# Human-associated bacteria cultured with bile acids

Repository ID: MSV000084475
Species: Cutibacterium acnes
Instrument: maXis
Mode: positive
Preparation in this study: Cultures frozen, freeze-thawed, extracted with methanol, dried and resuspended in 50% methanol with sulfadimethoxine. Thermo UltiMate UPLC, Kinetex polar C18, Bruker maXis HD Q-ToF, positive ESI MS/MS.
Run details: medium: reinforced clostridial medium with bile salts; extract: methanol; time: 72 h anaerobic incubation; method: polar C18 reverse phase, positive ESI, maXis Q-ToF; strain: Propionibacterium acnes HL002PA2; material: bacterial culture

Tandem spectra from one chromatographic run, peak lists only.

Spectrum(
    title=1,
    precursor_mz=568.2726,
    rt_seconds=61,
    m_z=[127.0877,129.1043,147.0776,155.0822,171.0767,172.0818,227.1011,228.0998,244.1291,245.1320,250.1293,251.1403,268.1388,301.1547,325.1476,414.2007,494.2222,511.2494,513.2102,513.2501,566.2418,568.2784],
    int=[83.5,9.8,17.6,100.0,13.8,9.2,13.1,12.8,79.8,10.6,15.5,8.8,13.9,10.0,13.0,57.3,9.0,34.4,12.9,9.0,11.2,50.7]
)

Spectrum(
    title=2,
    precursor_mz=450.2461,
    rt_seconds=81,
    m_z=[84.0790,136.0769,164.1064,167.0881,185.1671,196.1345,198.1120,212.1288,216.1257,221.1276,230.1410,231.1415,249.1228,251.1402,263.1792,269.1498,285.1146,297.1465,300.1554,311.1940,329.2035,366.2044],
    int=[23.5,31.8,26.6,37.0,30.5,49.1,89.9,30.0,58.4,50.1,100.0,42.9,25.3,42.6,73.9,64.6,34.1,26.4,23.5,46.3,29.5,43.9]
)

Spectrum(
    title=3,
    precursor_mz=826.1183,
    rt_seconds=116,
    m_z=[146.0593,188.0714,189.0743,205.0985,206.1013,540.0104,622.0302,623.0311],
    int=[2.9,35.2,3.9,13.4,3.8,2.6,100.0,17.0]
)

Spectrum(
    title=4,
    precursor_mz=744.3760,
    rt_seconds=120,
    m_z=[122.0947,188.0708,202.0893,209.1242,215.1394,237.1217,349.1537,430.2145,446.2052,454.2196,476.2175,477.2104,622.0259,660.3318,661.3455,662.3325,672.3212,690.3466,691.3498,692.3595,708.3585,744.3757],
    int=[15.9,15.5,23.3,15.0,21.6,24.2,22.1,19.5,46.2,15.7,56.8,21.1,31.2,70.4,25.3,16.4,27.7,100.0,75.1,16.9,22.1,69.0]
)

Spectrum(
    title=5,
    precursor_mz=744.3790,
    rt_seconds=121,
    m_z=[187.1085,219.1153,430.2010,446.1993,447.1901,449.2164,451.2469,458.2126,459.2138,476.2165,477.2162,582.3218,622.0295,660.3342,661.3298,672.3394,690.3422,691.3471,708.3628,726.3652,727.3698,744.3828],
    int=[14.1,20.4,33.2,34.9,14.8,24.9,18.9,28.9,20.6,42.1,23.6,18.2,36.0,40.3,21.9,33.6,100.0,27.6,15.6,37.3,18.4,62.5]
)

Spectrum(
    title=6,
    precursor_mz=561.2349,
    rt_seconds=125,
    m_z=[86.0979,127.0864,131.0528,138.0516,143.0796,146.0618,155.0811,171.0783,172.0809,188.0729,205.1011,206.1080,232.9934,247.1129,268.1334,300.1658,316.0677,399.1956,417.1784,418.1759,428.0904,430.2343],
    int=[18.4,19.5,17.7,13.5,25.7,19.5,36.5,45.4,19.9,62.8,17.7,18.1,12.2,100.0,15.5,13.0,12.2,13.0,35.6,30.8,11.9,15.5]
)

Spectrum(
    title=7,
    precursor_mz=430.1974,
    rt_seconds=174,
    m_z=[84.0454,86.0964,188.0714,199.1823,261.1211,287.1608,296.1632,303.1655,310.1595,310.6610,316.1389,330.1381,366.1799,366.6671,371.6563,372.1736,380.6630,381.1657,381.6669,407.1916,423.1884,430.2000],
    int=[4.9,4.6,10.5,7.3,3.9,10.8,6.0,3.8,43.7,9.2,10.4,12.0,4.7,4.6,6.9,4.2,100.0,65.0,12.1,4.6,5.6,52.8]
)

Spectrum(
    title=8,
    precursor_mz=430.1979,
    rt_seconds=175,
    m_z=[84.0440,86.0954,98.0604,102.0545,188.0724,199.1823,213.0863,261.1274,270.1339,287.1526,310.1593,310.6649,316.1439,330.1443,365.6819,366.1848,380.6648,381.1657,381.6676,407.6945,423.1959,430.1965],
    int=[7.0,10.0,3.8,4.0,4.4,9.5,5.1,4.3,4.8,6.1,30.3,9.8,17.9,4.1,4.6,3.8,100.0,46.9,10.9,6.4,6.2,63.3]
)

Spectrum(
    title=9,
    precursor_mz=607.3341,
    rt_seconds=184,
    m_z=[86.0967,120.0809,133.0585,136.0755,155.0807,183.1501,185.1660,213.0876,213.1605,217.1352,230.1140,231.1164,240.1673,245.1282,252.1357,337.2250,338.2261,365.2202,366.2222,399.2038,581.3466,594.3262],
    int=[9.2,4.8,4.0,8.0,6.9,13.2,10.9,8.6,17.5,7.0,100.0,10.2,4.6,9.3,7.4,22.8,5.7,17.4,3.9,9.6,4.0,5.9]
)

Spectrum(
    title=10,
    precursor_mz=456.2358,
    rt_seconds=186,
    m_z=[120.0817,131.0013,136.0754,137.0783,141.1022,155.0828,169.0180,171.1102,186.1255,199.1100,214.0447,217.1326,227.1010,229.1515,235.1444,236.1476,259.1637,263.1386,383.2262,405.2108,439.1939,440.1993],
    int=[25.7,5.1,100.0,8.7,4.7,10.0,4.5,4.9,4.9,5.4,5.3,10.0,4.8,10.0,68.5,19.2,4.7,13.1,11.5,12.5,7.9,5.9]
)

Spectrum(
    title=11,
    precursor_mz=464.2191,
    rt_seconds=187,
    m_z=[86.1007,120.0799,136.0754,205.1035,276.7856,307.1436,333.1512,358.1404,376.1494,391.6751,392.1782,407.1862,407.6769,408.1765,408.6755,409.6657,410.1781,415.1893,425.1793,441.2116,454.1684,464.2213],
    int=[7.1,7.1,15.9,5.1,5.0,4.8,7.0,12.8,4.4,4.5,4.4,4.7,100.0,64.2,15.5,6.4,5.5,7.7,4.2,3.9,3.9,19.9]
)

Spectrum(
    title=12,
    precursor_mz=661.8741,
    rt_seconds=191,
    m_z=[86.0966,110.0725,195.1093,197.1307,201.1238,242.1503,244.1313,245.1123,246.1157,297.1823,298.1800,342.1761,344.1854,355.1583,384.2140,397.2495,455.2589,472.2906,496.3161,583.3229,584.3254,610.2762],
    int=[28.7,8.3,5.8,7.9,5.8,12.1,7.0,100.0,17.5,6.4,7.6,8.7,8.3,7.7,5.8,22.9,14.9,15.3,10.1,13.1,8.4,5.8]
)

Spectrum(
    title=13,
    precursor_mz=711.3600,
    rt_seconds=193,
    m_z=[86.0963,120.0791,173.1311,201.1209,226.1173,229.1491,323.1220,331.1643,332.1664,351.6658,428.2172,438.7339,526.2617,527.2721,599.3176,620.3490,646.0063,673.3469,674.3332,699.3907,700.3478,708.4847],
    int=[37.2,12.6,21.6,16.1,25.5,16.0,16.3,17.7,14.9,13.2,100.0,15.6,18.7,12.7,14.9,13.1,13.1,20.9,13.8,26.0,13.8,18.0]
)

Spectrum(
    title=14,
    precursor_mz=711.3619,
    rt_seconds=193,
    m_z=[120.0797,189.0931,217.0831,244.1245,295.1796,296.1630,323.1700,331.1655,377.2202,381.2569,385.6973,428.2169,429.2138,435.2213,526.2723,599.3182,600.3057,673.3431,675.3489,698.3860,707.4449,709.3637],
    int=[20.1,26.4,23.0,21.9,21.4,28.2,23.5,36.8,21.7,19.1,23.8,100.0,30.5,21.7,31.1,21.9,19.8,25.3,21.9,23.5,21.2,23.8]
)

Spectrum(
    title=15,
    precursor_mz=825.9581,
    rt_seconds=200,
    m_z=[227.1048,230.1116,245.1282,256.0950,296.1996,331.1620,344.1820,345.1857,410.2126,430.2282,455.2111,455.2702,496.3051,497.3243,583.3204,584.3303,626.3492,707.4101,708.4006,725.4231,726.4219,810.4332],
    int=[14.9,16.9,11.2,8.3,11.9,30.6,100.0,21.9,7.6,16.4,11.7,10.3,12.8,9.2,36.9,18.5,15.8,26.0,13.0,43.7,33.7,9.3]
)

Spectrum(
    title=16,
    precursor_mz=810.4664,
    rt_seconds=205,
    m_z=[120.0830,171.0771,200.1408,201.1419,263.1421,308.1955,311.0867,360.1917,361.1925,409.2423,459.2676,467.7789,620.3594,630.8737,644.0068,646.5204,807.3843],
    int=[2.0,2.2,3.6,2.3,14.2,3.1,3.6,100.0,16.6,2.3,4.6,2.1,2.2,2.0,2.8,2.2,2.4]
)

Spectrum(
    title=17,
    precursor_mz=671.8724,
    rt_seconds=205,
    m_z=[136.0858,169.1331,197.1287,198.1326,199.1396,207.1155,217.1376,232.1250,244.1329,296.1992,297.2031,333.0634,342.1774,364.1880,367.2736,381.1735,386.0680,395.2745,417.2440,474.7384,616.1745,671.8763],
    int=[8.7,54.2,100.0,17.9,13.2,8.9,11.7,8.7,11.1,59.0,28.4,26.2,10.5,9.5,19.7,9.2,9.2,11.1,15.1,12.4,10.1,21.3]
)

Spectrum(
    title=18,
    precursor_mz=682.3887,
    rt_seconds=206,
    m_z=[86.0991,173.1280,197.1303,263.1438,264.1432,296.2014,331.1603,340.1623,360.1925,361.1971,453.2476,522.2691,550.2969,555.4158,561.2669,623.8625,631.3286,636.3353,639.3614,653.3739,666.2864,679.8531],
    int=[11.5,9.1,7.9,17.1,10.0,11.0,9.1,23.3,100.0,18.8,14.1,12.0,11.8,7.6,7.4,7.9,8.9,12.0,8.6,14.4,12.2,9.6]
)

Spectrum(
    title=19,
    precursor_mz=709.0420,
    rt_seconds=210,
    m_z=[86.0980,155.1176,183.1125,183.1481,184.1208,200.1400,201.1412,211.1441,228.1355,230.1160,245.1152,411.2389,425.7060,426.2081,428.2091,595.2968,600.9785,601.3069,632.9952,633.3353,633.6609,634.0025],
    int=[26.4,22.6,22.8,15.0,12.9,100.0,14.5,15.1,22.2,29.5,35.5,15.7,11.8,13.2,12.8,17.4,16.5,10.7,61.7,62.7,38.7,16.1]
)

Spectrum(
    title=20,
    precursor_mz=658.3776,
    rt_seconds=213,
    m_z=[101.0712,110.0723,167.0813,188.1122,211.1418,245.1106,246.1207,249.1216,293.1304,314.1729,371.2679,435.2319,453.2207,455.2744,472.2952,523.2869,564.5970,567.2311,583.3231,584.3358,622.0230,655.2107],
    int=[24.2,33.6,16.3,14.8,13.8,100.0,23.7,13.6,13.6,14.8,14.3,15.3,13.1,30.1,17.8,15.3,15.1,14.3,27.9,17.5,24.2,13.8]
)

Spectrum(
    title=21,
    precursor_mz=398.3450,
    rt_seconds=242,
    m_z=[97.0642,98.0567,115.9572,129.9983,131.0018,204.1176,250.0972,270.8755,288.9967,293.0322,294.9156,300.1505,319.1671,322.0040,328.9316,328.9789,329.9971,337.1670,355.3607,393.9682,396.3356,398.3413],
    int=[5.3,3.6,4.8,3.6,4.4,4.4,6.2,4.8,5.0,5.8,5.1,3.8,4.2,3.8,5.9,4.3,5.9,6.7,6.9,3.6,4.4,100.0]
)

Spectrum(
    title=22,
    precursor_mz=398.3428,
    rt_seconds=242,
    m_z=[84.9611,98.0955,115.9607,116.0684,131.0020,140.0111,150.9657,163.0045,185.0635,240.9806,250.9509,252.9456,266.0888,266.1771,290.9329,309.9480,311.9405,332.9528,356.7966,362.1820,395.9647,398.3431],
    int=[8.7,6.0,17.8,7.1,12.8,6.8,6.0,7.6,7.7,5.5,5.4,5.5,5.8,5.7,5.7,6.3,6.5,6.1,5.7,6.3,5.5,100.0]
)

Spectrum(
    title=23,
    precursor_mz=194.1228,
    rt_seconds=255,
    m_z=[79.0577,87.0980,90.9024,98.0612,107.0503,108.0524,110.1089,125.0983,131.0522,132.9904,133.9720,135.0444,136.0460,149.0457,154.0717,177.0587,178.0665],
    int=[12.6,9.1,5.6,22.5,70.0,16.7,7.6,6.8,10.3,4.8,7.6,100.0,39.0,6.8,21.7,8.1,5.2]
)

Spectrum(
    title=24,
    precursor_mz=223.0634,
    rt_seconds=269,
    m_z=[75.0275,84.0792,112.9897,118.9262,123.1207,126.9664,137.0957,140.9603,141.0533,141.9321,162.9736,164.9388,176.9815,191.0038,192.0011,198.9607,207.0297,207.0986,208.0380,209.0105,210.0139,210.9860],
    int=[20.5,21.6,17.0,19.9,15.2,21.6,24.6,28.1,24.6,25.1,21.1,31.0,24.0,100.0,25.1,15.8,81.3,36.3,53.2,44.4,23.4,24.0]
)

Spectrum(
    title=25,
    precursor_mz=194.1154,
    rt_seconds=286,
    m_z=[77.0400,82.9793,83.0617,84.0846,98.0584,98.9832,107.0493,107.9575,108.0542,109.0745,126.9941,128.0029,129.9768,135.0461,136.0459,138.0574],
    int=[8.2,8.1,11.0,8.2,5.4,5.8,54.9,6.1,7.9,4.6,5.8,4.6,5.8,100.0,6.1,5.9]
)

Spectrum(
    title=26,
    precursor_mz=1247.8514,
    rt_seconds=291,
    m_z=[355.2629,373.2759,426.3211,431.2776,432.2814,433.2849,449.2874,450.2919,632.4130,632.9135,839.5643,840.5673,841.5718,855.5302],
    int=[2.5,5.3,2.3,100.0,25.6,4.6,6.5,2.1,2.7,2.2,51.4,26.5,7.6,3.3]
)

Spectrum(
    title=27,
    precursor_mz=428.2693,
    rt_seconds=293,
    m_z=[147.1177,159.1149,199.1504,213.1660,227.1450,227.1810,245.1563,254.2042,255.2109,337.2552,355.2634,356.2682,357.2717,373.2746,374.2790,411.2182,412.2225],
    int=[2.9,2.4,2.7,4.9,2.2,2.8,4.2,2.2,2.0,3.2,100.0,29.1,5.0,7.1,2.0,3.7,2.2]
)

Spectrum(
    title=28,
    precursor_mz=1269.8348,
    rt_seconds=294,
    m_z=[373.2719,453.2579,454.2624,843.5298,856.5385,857.5416,861.5444,862.5509,863.5521,864.5528,879.5466],
    int=[2.5,14.3,2.9,2.1,3.4,4.6,100.0,56.5,15.7,3.0,2.9]
)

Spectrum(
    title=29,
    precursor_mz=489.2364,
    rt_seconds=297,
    m_z=[80.9484,82.9422,131.0822,135.0815,163.0602,185.1383,227.1752,299.1390,393.2050,411.2138,420.2514,429.2337,431.2791,433.2173,447.2374,448.2631,453.2633,454.2597,456.2479,465.2521,466.2568,483.2592],
    int=[10.0,9.3,7.1,8.2,7.5,9.4,16.5,6.9,8.0,16.6,8.6,25.9,35.2,9.4,54.0,8.7,21.3,10.2,7.9,100.0,9.1,9.4]
)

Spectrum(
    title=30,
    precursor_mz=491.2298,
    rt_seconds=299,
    m_z=[80.9472,188.1229,217.1300,237.0217,331.9761,411.2133,429.2367,430.2408,431.2822,432.2787,433.2850,435.2487,439.2514,447.2437,448.2388,449.2841,453.2571,465.2555,466.2654,472.2709,483.2646,484.2658],
    int=[44.1,12.5,13.7,12.0,12.3,12.0,41.2,23.6,28.2,11.8,11.3,14.5,13.0,100.0,32.1,14.7,18.1,88.9,50.6,18.3,33.0,22.4]
)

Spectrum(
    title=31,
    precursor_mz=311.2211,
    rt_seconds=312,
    m_z=[90.9745,98.9864,108.0488,115.0353,129.0726,138.9438,173.0483,174.9018,176.0663,188.9325,221.0382,223.0931,224.9072,226.9306,229.0035,232.9280,245.0824,288.0450,288.9255,289.0510,297.0340,311.2194],
    int=[7.8,10.7,6.7,5.8,5.6,7.4,5.4,7.4,5.9,5.6,5.6,6.1,7.8,7.7,6.2,7.4,6.4,6.2,9.8,6.1,5.9,100.0]
)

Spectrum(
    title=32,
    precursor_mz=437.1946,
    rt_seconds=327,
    m_z=[80.9458,107.0108,157.1013,166.0276,174.9060,184.8880,195.1130,207.0463,220.9329,266.9245,268.9886,273.0806,278.9633,292.9212,301.0997,328.8658,342.8153,379.8097,394.8292,419.2348,428.0079,437.1891],
    int=[11.5,6.7,8.5,10.1,13.5,12.8,10.8,9.7,8.3,7.4,7.6,8.1,8.5,8.1,8.3,12.1,9.9,7.0,7.4,11.0,8.1,100.0]
)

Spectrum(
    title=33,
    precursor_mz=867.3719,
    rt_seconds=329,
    m_z=[180.1013,203.9391,241.0635,249.1602,308.2168,310.9172,342.8946,432.7963,440.8735,453.1666,454.1716,454.2637,455.1675,456.1716,466.9380,482.9994,488.9424,628.7327,639.1003,644.0196,677.1899,774.7087],
    int=[4.1,3.2,3.9,3.2,3.2,3.1,3.9,3.5,3.4,100.0,39.6,3.7,21.4,3.4,3.7,3.9,3.2,3.1,4.1,4.2,3.1,3.5]
)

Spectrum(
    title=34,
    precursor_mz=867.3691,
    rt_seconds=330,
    m_z=[78.9367,226.9460,245.1555,247.0650,307.9191,373.1057,375.7400,430.9042,437.1854,453.1702,454.1714,455.1692,483.0151,539.5945,608.7114,630.7960,645.1398,647.7917,676.8838,731.3614,750.7877,764.6011],
    int=[3.2,3.7,2.6,3.1,2.4,2.5,2.7,2.5,3.1,100.0,29.7,27.4,4.5,2.9,3.1,3.0,3.4,2.8,2.3,2.4,3.3,2.7]
)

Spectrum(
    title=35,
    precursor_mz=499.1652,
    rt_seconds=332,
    m_z=[83.0596,110.0717,115.0744,124.9913,128.9544,136.9172,161.0074,198.8917,228.0719,232.9110,236.9205,259.0777,263.1032,272.0179,309.0791,335.9292,342.9503,348.2009,403.3057,414.9864,437.1947,482.2823],
    int=[100.0,11.5,9.4,18.2,8.6,11.2,13.5,8.6,9.4,8.9,9.9,14.6,11.5,8.6,9.4,8.6,9.9,9.9,11.7,14.8,44.8,11.5]
)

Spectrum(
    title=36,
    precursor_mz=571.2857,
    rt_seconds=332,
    m_z=[119.0873,128.9525,132.0278,153.1017,153.1341,179.9074,180.9764,194.9400,280.9548,281.1538,295.0844,357.1982,408.9793,425.9839,437.1920,438.0489,438.2022,440.8773,454.8562,461.2220,473.0941,526.0164],
    int=[9.1,13.0,9.1,12.3,9.3,9.3,8.3,9.1,9.8,8.8,11.5,9.6,11.3,12.3,100.0,12.0,20.8,12.5,11.3,11.3,14.2,11.0]
)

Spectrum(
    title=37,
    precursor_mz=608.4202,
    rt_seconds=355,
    m_z=[135.1183,149.1334,195.1371,215.1842,275.2008,339.2657,357.2802,358.2823,394.2690,403.2742,412.2765,421.2791,431.2481,432.2487,449.2588,450.2628,467.2677,468.2737,599.9104,608.4219],
    int=[2.6,2.6,3.3,2.7,2.8,3.2,100.0,28.1,2.8,2.2,5.3,2.8,16.0,4.3,17.2,7.0,11.7,2.5,2.2,3.0]
)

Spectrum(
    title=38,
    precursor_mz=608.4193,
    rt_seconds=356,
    m_z=[121.1014,135.1174,195.1374,215.1781,221.1533,275.2038,321.2613,339.2731,340.2728,357.2788,358.2827,403.2679,403.7687,412.2720,412.7725,421.7762,431.2481,432.2453,449.2590,450.2615,467.2675,468.2761],
    int=[2.0,2.2,2.7,2.4,3.6,3.4,2.6,5.0,2.0,100.0,26.0,3.6,3.7,2.6,3.7,2.2,16.8,3.9,24.6,6.8,10.1,2.9]
)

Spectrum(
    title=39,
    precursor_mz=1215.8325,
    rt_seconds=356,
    m_z=[431.2588,437.2641,823.5394,824.5439,825.5475,826.5474,829.5570,830.5587],
    int=[4.5,4.1,100.0,53.5,13.2,3.5,9.8,2.6]
)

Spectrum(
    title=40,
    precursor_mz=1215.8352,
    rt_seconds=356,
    m_z=[431.2555,437.2634,823.5376,824.5428,825.5448,826.5433,827.5391,829.5529,830.5577],
    int=[6.1,8.2,100.0,51.1,14.6,3.4,2.7,11.3,3.6]
)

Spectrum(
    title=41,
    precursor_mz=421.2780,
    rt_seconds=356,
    m_z=[135.1204,141.0898,163.1470,221.1513,222.1632,223.0854,235.1717,247.1715,259.1114,264.1947,267.0605,275.1977,301.1989,331.1119,343.1839,357.2802,358.2800,359.2873,386.2762,407.1806,411.1953,418.2970],
    int=[15.7,8.9,13.6,9.2,9.4,9.6,11.4,9.6,10.5,9.6,8.9,15.0,15.4,9.2,10.1,100.0,25.5,13.0,23.9,9.4,15.2,15.9]
)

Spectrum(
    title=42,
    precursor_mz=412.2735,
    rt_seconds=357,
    m_z=[95.0844,109.1061,133.0681,135.1187,149.1339,161.1319,163.1482,175.1493,177.1644,189.1610,195.1404,221.1512,229.1930,243.2128,261.1884,275.1996,321.2557,339.2617,357.2803,358.2826,359.2787,395.2233],
    int=[8.1,7.9,3.8,5.7,3.5,8.1,3.4,7.3,4.8,4.1,8.1,5.6,3.7,4.0,5.2,8.2,5.5,5.1,100.0,26.7,3.4,14.9]
)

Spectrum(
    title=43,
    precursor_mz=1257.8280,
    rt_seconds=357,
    m_z=[473.2410,474.2442,475.2376,476.2427,830.5635,865.5283,866.5272,867.5320],
    int=[100.0,25.7,29.9,8.8,2.9,6.5,4.1,4.2]
)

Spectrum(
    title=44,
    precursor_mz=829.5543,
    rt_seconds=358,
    m_z=[215.1828,357.2891,397.2449,415.2786,416.2780,432.2557,437.1959,437.2639,438.2027,438.2685,442.2478,455.2693,468.2619,572.0258,757.5120,758.5148,776.5175,825.5449,829.5527],
    int=[2.6,2.5,2.1,5.7,2.1,2.3,18.8,100.0,8.0,21.6,2.3,2.4,2.0,2.0,6.4,3.3,4.0,2.7,7.2]
)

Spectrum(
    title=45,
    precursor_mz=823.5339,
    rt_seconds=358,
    m_z=[197.0804,357.2793,415.2025,415.2926,416.2869,429.2317,431.2515,432.2687,433.2888,437.1914,437.2769,449.2554,467.2676,469.2627,618.9142,627.4038,627.9007,628.3875,628.4271,757.5048,820.3628,823.5378],
    int=[4.2,5.0,4.3,12.9,3.6,3.5,20.3,8.2,5.3,11.2,20.0,14.2,7.2,4.3,4.1,15.4,12.5,4.8,4.6,4.5,3.4,100.0]
)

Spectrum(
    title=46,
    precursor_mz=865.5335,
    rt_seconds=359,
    m_z=[335.1212,363.0240,418.6787,431.2498,437.2621,437.3672,438.2677,438.8786,452.2091,467.2632,471.2073,473.2409,474.2397,475.2383,476.2333,477.1570,505.2496,684.7579,719.4780,823.5359,824.5340,863.4969],
    int=[5.8,5.4,9.8,6.4,11.5,8.2,14.6,7.5,6.4,5.6,6.7,100.0,24.0,73.3,14.4,6.4,8.0,8.3,9.3,5.8,6.6,5.9]
)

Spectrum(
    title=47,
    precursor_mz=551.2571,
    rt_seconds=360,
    m_z=[83.0890,123.0830,125.0004,264.9346,271.1063,271.7149,288.9220,289.9401,358.2973,406.8635,415.2881,416.2947,422.8360,437.2703,438.2680,458.6886,487.1693,495.2331,505.2491,509.2135,513.2723,549.1495],
    int=[10.0,9.5,9.8,9.5,8.6,10.9,9.8,8.4,8.4,13.2,20.9,9.5,10.9,100.0,25.2,9.1,9.3,13.6,35.4,15.5,8.6,11.1]
)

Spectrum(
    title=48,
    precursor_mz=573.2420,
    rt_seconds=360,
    m_z=[117.0125,161.1277,201.1162,315.1461,332.0954,383.2332,393.0077,431.2303,437.2623,438.1912,438.2712,440.7639,449.1839,449.2882,466.2109,467.2681,480.2887,491.1922,505.2501,513.1723,529.2117,533.1998],
    int=[10.0,8.5,7.6,7.2,7.2,7.0,7.9,10.9,100.0,8.3,38.1,6.6,7.9,10.8,7.6,6.8,6.8,7.0,7.9,6.8,7.9,6.8]
)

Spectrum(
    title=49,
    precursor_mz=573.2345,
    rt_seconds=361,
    m_z=[100.9486,136.0667,180.1005,185.0699,226.9528,247.9976,273.9112,277.0060,313.0091,330.0148,415.2863,419.2571,432.2534,434.1302,437.2616,438.2718,439.2777,442.3988,449.2734,462.2906,531.1837,534.2281],
    int=[7.4,8.1,7.2,7.9,6.8,7.9,9.4,6.2,8.9,7.9,8.1,6.4,10.9,6.6,100.0,53.2,6.8,6.6,8.5,6.6,6.8,10.4]
)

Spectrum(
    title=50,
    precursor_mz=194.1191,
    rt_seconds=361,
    m_z=[79.0536,91.0566,97.9896,98.0593,99.9297,101.9499,107.0502,109.0384,110.0737,135.0448,136.0505,175.0727,194.1218],
    int=[4.3,4.4,5.6,4.9,8.4,6.3,31.4,3.0,4.3,100.0,12.0,4.0,5.2]
)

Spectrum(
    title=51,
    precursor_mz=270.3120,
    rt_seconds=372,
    m_z=[107.0893,109.1000,135.0036,169.9898,176.9000,179.0975,186.2244,187.2185,254.2448,258.0562],
    int=[68.0,61.3,49.3,50.7,53.3,66.7,100.0,93.3,26.7,61.3]
)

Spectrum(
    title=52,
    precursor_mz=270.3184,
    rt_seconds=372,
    m_z=[80.9459,95.0484,120.0789,132.9288,134.0147,137.0596,147.0738,160.0827,163.0958,171.1194,186.2022,186.2244,187.2236,234.1057,250.0739,268.2286,270.3170],
    int=[8.4,10.5,4.6,9.6,4.8,8.4,11.2,7.1,9.1,6.4,9.8,23.7,8.2,5.5,8.2,5.0,100.0]
)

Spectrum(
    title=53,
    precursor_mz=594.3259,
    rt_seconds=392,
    m_z=[120.0530,182.8901,194.9386,210.1263,252.8786,255.9938,310.2415,318.8771,320.8673,365.2130,381.1854,410.1036,489.2856,490.3094,534.2934,534.3224,559.3751,559.4686,579.5133,591.4059,592.4238,594.3215],
    int=[10.4,19.2,9.1,9.6,38.5,10.1,7.8,9.1,6.8,7.8,8.1,9.9,26.6,37.5,8.1,10.1,25.8,9.4,10.1,40.5,24.8,100.0]
)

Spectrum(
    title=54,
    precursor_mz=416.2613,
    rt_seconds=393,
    m_z=[83.0217,106.0632,107.0674,119.0847,132.0450,149.9218,150.0581,151.0585,161.1278,184.8711,206.1247,217.9776,287.1015,305.1106,367.4364,410.1553,416.2625],
    int=[9.7,22.5,12.6,17.1,10.4,5.2,100.0,12.1,11.6,6.9,8.9,5.2,6.7,24.3,6.7,7.2,9.7]
)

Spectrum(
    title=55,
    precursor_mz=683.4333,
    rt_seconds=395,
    m_z=[82.9419,158.9665,174.9433,200.9632,226.9522,238.9320,253.1447,271.1482,279.0831,310.1369,342.8934,345.2330,349.1430,351.0369,358.0461,393.2946,413.2738,455.1963,641.1483,648.4459,654.3547,683.4329],
    int=[5.1,9.9,7.5,6.9,4.8,6.4,5.1,5.3,5.3,6.0,5.6,4.8,5.3,6.0,5.8,4.9,5.1,5.8,5.1,5.7,5.4,100.0]
)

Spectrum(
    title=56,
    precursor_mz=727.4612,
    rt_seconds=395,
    m_z=[134.0921,158.9685,184.8967,230.9714,252.8793,310.9282,315.0297,315.1989,316.1939,326.1652,331.2174,338.3492,387.2046,388.7563,453.1824,501.1619,545.2462,592.9167,624.8694,637.1414,644.9677,727.4639],
    int=[5.3,5.5,8.6,7.8,10.5,5.5,6.2,4.9,5.9,4.7,4.7,5.0,4.7,5.9,6.5,5.6,5.0,7.5,5.0,5.0,5.0,100.0]
)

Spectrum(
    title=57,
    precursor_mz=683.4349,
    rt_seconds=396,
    m_z=[184.8895,216.9218,224.0629,226.9533,244.8498,245.0041,253.1458,260.8560,302.8969,304.2845,309.0828,312.8315,331.0083,331.1930,336.9238,340.9603,343.7757,346.7968,437.1916,573.2411,652.4445,683.4311],
    int=[2.9,2.9,2.6,3.9,2.2,3.8,2.5,2.4,2.4,4.2,2.7,2.3,2.6,3.2,3.1,4.2,2.5,2.5,2.9,2.9,2.3,100.0]
)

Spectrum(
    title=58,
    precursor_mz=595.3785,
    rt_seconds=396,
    m_z=[155.0793,158.9624,161.9983,163.0755,184.8895,201.9620,220.9562,223.2056,252.8767,253.8755,254.1244,266.8565,299.0762,302.8656,321.8640,346.7946,360.3244,416.2392,433.3252,477.1910,593.4240,595.3814],
    int=[6.4,4.7,5.7,6.2,18.6,5.3,5.1,5.1,9.4,4.9,5.1,5.7,6.2,5.0,6.4,6.9,5.1,6.5,5.1,6.2,5.6,100.0]
)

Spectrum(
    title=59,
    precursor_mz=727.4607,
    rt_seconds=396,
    m_z=[80.9487,124.9765,216.9247,244.8411,254.9177,277.0758,304.8781,320.1760,320.8568,336.9871,345.2342,346.7828,388.8489,430.1476,454.7362,542.6753,592.3435,618.8643,660.9573,668.9827,725.4482,727.4581],
    int=[6.0,7.4,9.6,8.0,10.0,9.2,6.4,9.8,8.8,7.6,7.8,8.0,27.3,7.0,8.4,7.6,8.6,7.4,6.6,7.6,7.4,100.0]
)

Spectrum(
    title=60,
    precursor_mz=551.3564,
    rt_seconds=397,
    m_z=[80.0529,90.9733,142.9673,194.0777,200.9566,226.9503,238.7347,251.0839,269.1930,302.1777,313.0825,336.2205,346.2702,350.1292,364.1853,433.2652,435.2426,496.4516,512.4841,548.3074,548.3909,551.3543],
    int=[6.6,6.5,7.0,5.6,4.9,4.8,6.5,5.2,6.2,4.3,5.3,5.4,4.8,4.8,4.9,5.6,4.6,4.3,4.9,4.7,7.5,100.0]
)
